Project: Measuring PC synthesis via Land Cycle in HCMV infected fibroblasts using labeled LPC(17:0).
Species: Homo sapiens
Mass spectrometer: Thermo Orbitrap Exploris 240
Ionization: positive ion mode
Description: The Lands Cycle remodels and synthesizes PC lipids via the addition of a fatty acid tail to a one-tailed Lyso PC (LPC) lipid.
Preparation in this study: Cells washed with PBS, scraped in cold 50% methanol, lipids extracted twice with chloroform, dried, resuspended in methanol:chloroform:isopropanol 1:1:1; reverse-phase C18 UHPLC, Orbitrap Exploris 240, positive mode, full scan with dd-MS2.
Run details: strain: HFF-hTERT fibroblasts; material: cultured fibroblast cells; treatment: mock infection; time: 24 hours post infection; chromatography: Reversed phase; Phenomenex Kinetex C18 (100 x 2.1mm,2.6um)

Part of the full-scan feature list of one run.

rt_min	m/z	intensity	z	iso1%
12.71	938.7642	6.0e4	-	-
12.73	925.7605	4.3e5	1	64
12.73	810.7900	2.4e5	1	54
12.73	894.8833	2.4e5	1	49
12.73	1524.3892	2.1e5	1	106
12.73	848.8052	2.1e5	1	49
12.73	913.8935	1.5e5	-	-
12.73	992.8627	1.4e5	-	-
12.73	815.7454	1.3e5	-	-
12.73	918.8828	1.1e5	-	-
12.73	605.5502	8.6e4	-	-
12.73	228.2321	5.0e4	-	-
12.73	854.7640	4.9e4	-	-
12.74	941.9257	1.6e5	1	84
12.74	898.8202	1.5e5	-	-
12.74	1247.9614	1.1e5	1	100
12.74	366.3730	1.1e5	-	-
12.74	982.9140	9.6e4	-	-
12.74	1715.6010	8.6e4	1	135
12.74	774.5997	7.3e4	-	-
12.74	834.7898	6.8e4	-	-
12.74	447.1561	5.5e4	-	-
12.74	381.2975	5.5e4	-	-
12.74	529.4138	5.1e4	-	-
12.74	559.4933	4.9e4	-	-
12.75	579.5345	5.0e5	1	37
12.75	939.7582	2.8e5	1	67
12.75	1720.5546	1.7e5	1	100
12.75	956.7491	1.3e5	-	-
12.75	877.7243	1.2e5	-	-
12.75	929.7297	1.2e5	-	-
12.75	1005.8663	1.1e5	-	-
12.75	922.8420	1.0e5	-	-
12.75	393.2910	9.9e4	-	-
12.75	625.2361	7.5e4	-	-
12.75	835.2378	7.0e4	-	-
12.75	428.1759	6.1e4	-	-
12.75	768.7066	5.4e4	-	-
12.75	700.2520	5.4e4	-	-
12.77	1550.4038	1.4e5	1	92
12.77	429.1455	9.6e4	-	-
12.77	660.6137	9.0e4	-	-
12.77	993.8660	8.1e4	-	-
12.77	663.6115	5.7e4	-	-
12.77	822.7534	5.6e4	-	-
12.77	907.2582	5.4e4	-	-
12.78	370.3548	5.1e5	1	18
12.78	766.7428	2.4e5	1	54
12.78	717.5940	2.1e5	-	-
12.78	738.7117	1.9e5	1	52
12.78	1065.9607	1.4e5	-	-
12.78	760.5839	1.1e5	-	-
12.78	718.5305	9.7e4	-	-
12.78	288.9219	5.0e4	-	-
12.80	1015.9445	5.9e5	1	44
12.80	1026.9412	5.5e5	1	68
12.80	935.8024	3.9e5	1	73
12.80	947.8025	2.9e5	1	55
12.80	886.8205	5.0e4	-	-
12.81	897.8625	5.7e5	1	57
12.81	836.8053	5.3e5	1	51
12.81	980.8629	5.3e5	1	57
12.81	920.8987	3.7e5	1	67
12.81	981.9568	3.4e5	1	68
12.81	841.7605	2.7e5	1	70
12.81	910.8204	2.5e5	1	51
12.81	994.9148	1.3e5	1	75
12.81	951.7765	1.3e5	1	59
12.81	563.5395	9.4e4	-	-
12.81	819.7783	7.8e4	-	-
12.81	660.3528	7.3e4	-	-
12.81	924.8362	7.0e4	-	-
12.81	965.9201	5.7e4	-	-
12.82	934.8781	6.0e5	1	69
12.82	913.7603	4.2e5	1	71
12.82	1064.9566	1.4e5	-	-
12.82	734.6805	1.1e5	1	66
12.82	986.8219	7.5e4	-	-
12.82	965.7739	6.9e4	-	-
12.82	985.8181	6.8e4	-	-
12.82	490.3163	6.4e4	-	-
12.84	772.6957	2.6e5	1	46
12.84	856.7895	1.1e5	-	-
12.84	777.6513	9.0e4	1	73
12.84	379.1307	4.9e4	-	-
12.84	420.2187	4.8e4	-	-
12.85	689.6202	6.2e4	-	-
12.86	906.8832	1.1e5	1	61
12.88	862.8211	2.7e5	1	73
12.89	946.9149	2.4e5	1	72
12.89	867.7766	1.6e5	1	49
12.89	980.2768	1.0e5	2	172
12.89	1944.5225	9.3e4	1	107
12.89	1007.9728	6.8e4	-	-
12.89	764.7275	5.1e4	-	-
12.91	722.6805	4.8e5	1	54
12.91	923.8023	4.5e5	1	64
12.91	727.6359	3.6e5	1	52
12.91	806.7741	3.5e5	1	68
12.91	968.8630	3.0e5	1	62
12.91	939.7762	9.2e4	1	75
12.91	743.6098	8.7e4	1	43
12.91	792.7584	7.2e4	-	-
12.91	703.5843	6.6e4	-	-
12.91	973.8181	6.0e4	1	69
12.92	1052.9566	1.4e5	1	78
12.92	1090.9731	9.1e4	1	66
12.92	932.8982	8.6e4	1	87
12.92	811.7572	6.0e4	-	-
12.92	484.2751	4.9e4	-	-
12.93	885.8627	4.2e5	1	68
12.93	829.7609	3.5e5	1	60
12.93	969.9570	3.0e5	1	66
12.93	897.7722	2.1e5	-	-
12.93	1345.1470	2.0e5	1	93
12.93	551.5397	2.0e5	1	42
12.93	912.8360	1.6e5	1	73
12.93	996.9302	1.5e5	1	58
12.93	894.8833	1.4e5	1	66
12.93	1006.8784	1.3e5	1	86
12.93	866.8521	9.6e4	-	-
12.93	917.7916	9.2e4	1	67
12.93	955.9413	9.1e4	-	-
12.93	1429.2402	7.8e4	1	85
12.93	848.8051	6.3e4	-	-
12.95	593.5501	9.4e4	-	-
12.95	1350.1023	5.5e4	1	102
12.96	901.7608	4.6e5	1	64
12.96	953.7738	1.2e5	-	-
12.96	888.8368	7.1e4	-	-
12.96	517.2194	5.0e4	-	-
12.97	977.7926	6.8e4	-	-
12.97	635.4647	5.1e4	-	-
12.99	1040.9569	5.6e5	1	80
12.99	961.8181	2.5e5	1	76
12.99	1347.1596	1.6e5	1	78
12.99	1431.2520	6.2e4	-	-
12.99	972.9304	5.4e4	-	-
13.00	920.8990	1.7e5	-	-
13.00	995.9725	1.1e5	1	88
13.00	892.8677	9.8e4	-	-
13.00	995.8820	9.1e4	-	-
13.00	994.8781	8.4e4	-	-
13.00	871.7527	7.3e4	-	-
13.00	999.9132	7.1e4	-	-
13.00	762.2167	5.1e4	-	-
13.02	855.7762	4.4e5	1	62
13.02	911.8780	1.8e5	1	60
13.02	794.7740	1.0e5	-	-
13.02	577.5552	1.0e5	-	-
13.02	715.6360	9.8e4	-	-
13.02	924.8366	6.5e4	-	-
13.03	948.8945	3.5e5	1	69
13.03	927.7763	2.3e5	1	49
13.03	940.8314	5.3e4	-	-
13.03	428.1762	4.9e4	-	-
13.04	369.3516	3.3e5	1	27
13.04	818.7738	1.4e5	1	57
13.04	769.6253	1.3e5	1	68
13.04	790.7427	1.1e5	-	-
13.04	987.8339	8.6e4	1	74
13.06	982.8789	5.2e5	1	74
13.06	1066.9730	2.1e5	1	67
13.06	1078.9728	6.5e4	-	-
13.07	1017.7868	1.7e5	2	115
13.07	1017.2865	6.1e4	-	-
13.08	876.8365	1.4e5	1	54
13.08	881.7920	6.7e4	-	-
13.10	949.8188	1.5e5	1	62
13.10	960.9296	1.1e5	1	60
13.10	953.7923	8.1e4	1	58
13.11	944.8630	5.1e5	1	70
13.11	937.8180	3.3e5	1	62
13.11	420.2188	5.6e4	-	-
13.13	1028.9568	2.9e5	1	80
13.13	462.2658	5.4e4	-	-
13.13	946.9146	5.3e4	-	-
13.14	908.8990	2.9e5	1	76
13.14	565.5553	2.3e5	1	38
13.14	880.8678	2.2e5	1	42
13.14	551.5397	1.4e5	-	-
13.14	899.8782	1.3e5	1	60
13.14	821.7948	1.2e5	-	-
13.14	859.7498	1.1e5	-	-
13.14	983.9726	9.2e4	-	-
13.14	968.8418	8.7e4	1	89
13.14	926.8520	5.7e4	1	94
13.15	899.8026	3.8e5	-	-
13.15	975.8339	9.8e4	1	75
13.15	915.7763	9.0e4	-	-
13.15	1032.8943	6.4e4	1	93
13.17	970.8786	4.1e5	1	61
13.17	774.7115	3.0e5	1	50
13.17	858.8050	2.1e5	1	64
13.17	1054.9725	1.9e5	1	79
13.17	779.6668	1.6e5	1	53
13.17	998.9458	5.7e4	-	-
13.18	703.6358	1.2e5	-	-
13.19	914.8521	9.1e4	-	-
13.19	1092.9885	7.7e4	1	96
